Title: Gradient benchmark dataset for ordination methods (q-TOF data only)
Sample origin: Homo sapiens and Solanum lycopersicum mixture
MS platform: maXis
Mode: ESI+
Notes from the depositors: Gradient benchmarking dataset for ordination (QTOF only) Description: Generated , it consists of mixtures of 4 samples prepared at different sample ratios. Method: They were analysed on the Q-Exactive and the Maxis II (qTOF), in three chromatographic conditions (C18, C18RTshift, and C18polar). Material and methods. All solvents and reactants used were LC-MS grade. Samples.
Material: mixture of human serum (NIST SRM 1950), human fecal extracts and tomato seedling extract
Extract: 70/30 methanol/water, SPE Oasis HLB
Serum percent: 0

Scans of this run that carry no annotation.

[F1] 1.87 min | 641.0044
1) 99.008 (5)
2) 154.051 (5)
3) 204.970 (9)
4) 225.097 (6)
5) 276.047 (5)
6) 310.996 (6)
7) 337.208 (7)
8) 393.977 (6)
9) 394.984 (6)
10) 517.996 (8)
11) 536.873 (6)
12) 540.016 (7)
13) 562.003 (9)
14) 582.028 (8)
15) 601.927 (4)
16) 602.021 (100)
17) 603.029 (26)
18) 622.024 (6)
19) 637.967 (6)

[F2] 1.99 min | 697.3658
1) 173.087 (3)
2) 431.108 (4)
3) 446.218 (3)
4) 622.018 (7)
5) 697.362 (100)

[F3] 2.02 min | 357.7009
1) 85.065 (63)
2) 99.041 (51)
3) 113.057 (75)
4) 136.947 (49)
5) 143.001 (45)
6) 143.160 (46)
7) 163.025 (51)
8) 163.071 (45)
9) 188.071 (70)
10) 189.048 (53)
11) 207.054 (100)
12) 212.068 (45)
13) 226.108 (80)
14) 233.064 (53)
15) 259.115 (58)
16) 277.096 (50)
17) 336.153 (57)
18) 347.171 (45)

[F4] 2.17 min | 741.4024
1) 112.051 (39)
2) 424.734 (41)
3) 622.033 (100)

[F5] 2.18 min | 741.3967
1) 197.130 (1)
2) 239.151 (1)
3) 416.030 (1)
4) 540.016 (1)
5) 622.021 (1)
6) 741.386 (100)

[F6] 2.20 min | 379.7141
1) 152.073 (45)
2) 163.030 (51)
3) 189.043 (56)
4) 202.103 (53)
5) 204.083 (48)
6) 207.047 (47)
7) 215.904 (48)
8) 225.097 (62)
9) 233.067 (45)
10) 245.937 (53)
11) 247.934 (100)
12) 251.076 (67)
13) 269.087 (45)
14) 276.071 (48)
15) 313.200 (50)
16) 314.216 (56)
17) 319.133 (62)
18) 321.138 (46)
19) 331.170 (49)
20) 339.225 (69)
21) 349.183 (74)
22) 378.172 (55)

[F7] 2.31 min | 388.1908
1) 112.091 (7)
2) 123.113 (5)
3) 133.067 (75)
4) 138.983 (6)
5) 145.048 (6)
6) 146.060 (7)
7) 164.083 (6)
8) 191.071 (100)
9) 192.072 (12)
10) 229.085 (6)
11) 233.091 (8)
12) 249.137 (6)
13) 250.115 (9)
14) 261.074 (7)
15) 271.101 (5)
16) 294.143 (5)
17) 312.116 (6)
18) 325.154 (6)
19) 328.153 (8)
20) 353.149 (20)
21) 371.154 (8)
22) 388.186 (59)

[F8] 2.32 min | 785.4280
1) 123.044 (89)
2) 244.135 (83)
3) 343.080 (100)
4) 622.005 (89)

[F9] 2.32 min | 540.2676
1) 87.047 (6)
2) 107.049 (19)
3) 129.098 (11)
4) 163.110 (6)
5) 193.087 (21)
6) 194.057 (7)
7) 194.084 (7)
8) 195.064 (100)
9) 196.070 (10)
10) 237.083 (6)
11) 252.154 (6)
12) 297.111 (6)
13) 297.136 (6)
14) 380.139 (6)
15) 509.250 (6)
16) 537.244 (5)

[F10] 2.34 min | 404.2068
1) 117.958 (36)
2) 163.037 (38)
3) 173.105 (44)
4) 177.108 (40)
5) 180.082 (45)
6) 195.030 (38)
7) 205.087 (49)
8) 223.022 (36)
9) 247.935 (51)
10) 259.103 (35)
11) 261.101 (39)
12) 270.072 (43)
13) 278.101 (46)
14) 287.143 (53)
15) 337.202 (99)
16) 339.216 (100)
17) 341.230 (42)
18) 343.119 (40)
19) 349.191 (37)
20) 356.219 (39)
21) 375.192 (38)
22) 396.963 (36)

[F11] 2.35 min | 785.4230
1) 227.100 (93)
2) 350.173 (82)
3) 685.229 (83)
4) 765.423 (100)
5) 770.296 (95)

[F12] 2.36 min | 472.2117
1) 110.072 (10)
2) 111.072 (2)
3) 160.087 (8)
4) 178.059 (2)
5) 178.097 (70)
6) 179.100 (3)
7) 184.108 (8)
8) 196.107 (100)
9) 197.111 (13)
10) 245.077 (2)
11) 257.046 (2)
12) 334.133 (4)
13) 454.197 (3)
14) 472.206 (12)

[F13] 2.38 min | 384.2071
1) 100.047 (78)
2) 117.071 (70)
3) 118.971 (96)
4) 123.040 (71)
5) 182.092 (81)
6) 185.065 (83)
7) 189.042 (72)
8) 207.083 (72)
9) 209.111 (69)
10) 211.091 (82)
11) 216.125 (85)
12) 224.023 (81)
13) 237.043 (78)
14) 249.088 (100)
15) 262.062 (68)
16) 262.995 (83)
17) 269.141 (68)
18) 279.102 (68)
19) 363.252 (68)
20) 382.215 (72)

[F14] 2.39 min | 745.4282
1) 247.056 (2)
2) 349.145 (1)
3) 410.050 (1)
4) 426.281 (2)
5) 603.023 (1)
6) 622.022 (2)
7) 644.018 (1)
8) 685.983 (1)
9) 705.968 (2)
10) 745.419 (100)

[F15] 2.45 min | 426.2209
1) 108.082 (31)
2) 138.096 (32)
3) 165.051 (35)
4) 170.064 (32)
5) 180.103 (100)
6) 212.083 (37)
7) 222.089 (49)
8) 238.068 (31)
9) 268.088 (44)
10) 277.042 (37)
11) 309.102 (32)
12) 321.116 (42)
13) 337.207 (32)
14) 339.180 (32)
15) 339.220 (38)
16) 348.164 (32)
17) 349.188 (49)
18) 350.183 (34)
19) 376.932 (31)
20) 391.196 (36)
21) 419.222 (48)
22) 426.218 (87)

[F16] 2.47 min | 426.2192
1) 95.050 (5)
2) 120.080 (8)
3) 132.082 (4)
4) 151.038 (6)
5) 180.103 (100)
6) 181.043 (5)
7) 181.107 (16)
8) 206.038 (7)
9) 207.046 (4)
10) 229.072 (6)
11) 233.077 (4)
12) 244.066 (7)
13) 261.129 (5)
14) 277.096 (5)
15) 299.119 (5)
16) 301.122 (4)
17) 308.168 (7)
18) 339.217 (5)
19) 349.182 (6)
20) 391.204 (5)
21) 423.709 (6)
22) 424.219 (5)

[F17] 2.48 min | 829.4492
1) 181.050 (2)
2) 218.085 (2)
3) 345.980 (2)
4) 486.172 (2)
5) 512.267 (2)
6) 533.192 (2)
7) 593.698 (2)
8) 829.439 (100)

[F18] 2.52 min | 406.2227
1) 109.063 (27)
2) 119.007 (33)
3) 123.949 (27)
4) 136.071 (33)
5) 189.044 (27)
6) 196.103 (32)
7) 207.063 (28)
8) 233.075 (31)
9) 245.128 (25)
10) 251.114 (23)
11) 263.107 (21)
12) 302.091 (23)
13) 317.188 (29)
14) 321.213 (26)
15) 337.205 (44)
16) 339.220 (100)
17) 340.221 (52)
18) 403.216 (24)
19) 404.152 (31)
20) 406.220 (34)

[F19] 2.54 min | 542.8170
1) 88.048 (48)
2) 133.088 (89)
3) 136.071 (56)
4) 173.082 (43)
5) 190.053 (41)
6) 199.096 (53)
7) 213.091 (61)
8) 229.154 (68)
9) 233.067 (100)
10) 240.058 (42)
11) 248.112 (45)
12) 271.110 (47)
13) 276.102 (42)
14) 278.095 (61)
15) 305.143 (51)
16) 349.183 (65)
17) 361.121 (49)
18) 409.177 (43)
19) 432.119 (48)
20) 437.223 (48)
21) 498.269 (68)
22) 541.225 (43)

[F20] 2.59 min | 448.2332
1) 95.088 (16)
2) 107.050 (22)
3) 173.071 (17)
4) 189.045 (18)
5) 192.099 (21)
6) 236.125 (19)
7) 251.154 (25)
8) 254.078 (23)
9) 277.091 (18)
10) 295.051 (17)
11) 305.153 (34)
12) 337.213 (17)
13) 341.227 (17)
14) 347.153 (18)
15) 349.182 (24)
16) 370.169 (17)
17) 409.169 (21)
18) 423.206 (17)
19) 431.237 (18)
20) 436.236 (17)
21) 445.720 (32)
22) 448.227 (100)

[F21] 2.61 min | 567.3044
1) 89.061 (16)
2) 133.066 (10)
3) 133.081 (15)
4) 134.089 (9)
5) 136.073 (8)
6) 155.071 (15)
7) 161.136 (12)
8) 217.102 (15)
9) 277.098 (12)
10) 305.161 (10)
11) 349.189 (9)
12) 393.208 (24)
13) 437.243 (9)
14) 527.249 (17)
15) 535.763 (28)
16) 536.263 (12)
17) 542.778 (12)
18) 564.297 (23)
19) 564.798 (16)
20) 565.294 (15)
21) 565.790 (10)
22) 567.300 (100)

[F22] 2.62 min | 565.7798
1) 133.083 (47)
2) 173.078 (57)
3) 185.041 (30)
4) 197.130 (36)
5) 207.053 (51)
6) 219.125 (29)
7) 233.067 (49)
8) 243.121 (31)
9) 261.134 (30)
10) 277.092 (30)
11) 305.154 (64)
12) 328.127 (30)
13) 339.223 (28)
14) 349.183 (69)
15) 393.204 (95)
16) 430.311 (31)
17) 430.335 (33)
18) 437.232 (79)
19) 481.259 (49)
20) 525.281 (30)
21) 535.764 (100)
22) 542.277 (46)

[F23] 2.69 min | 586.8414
1) 133.086 (46)
2) 139.072 (12)
3) 155.073 (17)
4) 217.107 (21)
5) 233.068 (12)
6) 251.079 (27)
7) 261.128 (33)
8) 277.097 (25)
9) 287.148 (22)
10) 305.153 (22)
11) 321.122 (19)
12) 349.178 (27)
13) 393.212 (39)
14) 393.972 (14)
15) 395.149 (13)
16) 437.241 (18)
17) 455.998 (12)
18) 475.996 (21)
19) 481.257 (30)
20) 558.013 (100)
21) 559.025 (17)
22) 564.282 (18)

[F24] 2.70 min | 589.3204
1) 111.045 (5)
2) 133.084 (17)
3) 147.045 (5)
4) 173.066 (6)
5) 175.096 (9)
6) 217.095 (6)
7) 223.070 (5)
8) 251.084 (6)
9) 305.164 (8)
10) 349.177 (9)
11) 393.209 (15)
12) 437.237 (19)
13) 438.230 (6)
14) 481.257 (7)
15) 503.255 (6)
16) 525.281 (6)
17) 558.023 (14)
18) 586.307 (14)
19) 586.804 (22)
20) 587.302 (12)
21) 587.817 (6)
22) 589.313 (100)

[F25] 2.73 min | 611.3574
1) 120.077 (3)
2) 124.077 (3)
3) 133.085 (10)
4) 142.084 (5)
5) 166.085 (3)
6) 180.089 (4)
7) 180.105 (3)
8) 303.168 (4)
9) 327.199 (3)
10) 343.170 (3)
11) 344.171 (5)
12) 345.179 (81)
13) 346.181 (10)
14) 347.191 (4)
15) 470.172 (3)
16) 470.264 (100)
17) 471.269 (31)
18) 472.270 (6)
19) 486.259 (74)
20) 487.263 (25)
21) 593.319 (3)
22) 608.816 (6)

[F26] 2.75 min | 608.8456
1) 111.042 (4)
2) 133.086 (7)
3) 142.090 (4)
4) 166.084 (6)
5) 173.083 (3)
6) 177.116 (3)
7) 217.107 (4)
8) 243.120 (3)
9) 261.127 (3)
10) 305.159 (4)
11) 343.162 (6)
12) 344.170 (7)
13) 345.181 (78)
14) 346.186 (11)
15) 349.184 (3)
16) 393.207 (3)
17) 394.211 (3)
18) 437.232 (4)
19) 470.265 (100)
20) 471.264 (17)
21) 486.258 (73)
22) 487.265 (16)

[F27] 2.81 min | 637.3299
1) 343.166 (35)
2) 344.172 (100)
3) 345.175 (21)
4) 469.256 (12)
5) 470.261 (5)
6) 512.242 (8)
7) 513.239 (3)
8) 602.022 (2)
9) 634.342 (2)
10) 634.853 (2)
11) 637.324 (24)

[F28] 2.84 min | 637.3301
1) 271.145 (3)
2) 343.164 (34)
3) 344.172 (100)
4) 345.175 (23)
5) 346.176 (3)
6) 469.257 (16)
7) 470.258 (5)
8) 512.238 (12)
9) 513.239 (5)
10) 637.323 (22)

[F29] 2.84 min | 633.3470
1) 120.080 (4)
2) 133.087 (8)
3) 155.073 (4)
4) 177.114 (5)
5) 261.132 (6)
6) 279.136 (4)
7) 305.153 (7)
8) 343.165 (25)
9) 344.172 (74)
10) 393.219 (7)
11) 437.233 (6)
12) 438.244 (6)
13) 469.255 (15)
14) 481.249 (8)
15) 510.230 (4)
16) 512.246 (10)
17) 609.314 (6)
18) 630.335 (17)
19) 630.827 (8)
20) 631.282 (4)
21) 631.333 (9)
22) 633.341 (100)

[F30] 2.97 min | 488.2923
1) 110.072 (6)
2) 160.085 (3)
3) 168.101 (3)
4) 178.098 (27)
5) 179.101 (3)
6) 180.102 (4)
7) 184.107 (8)
8) 196.108 (100)
9) 197.112 (8)
10) 233.168 (2)
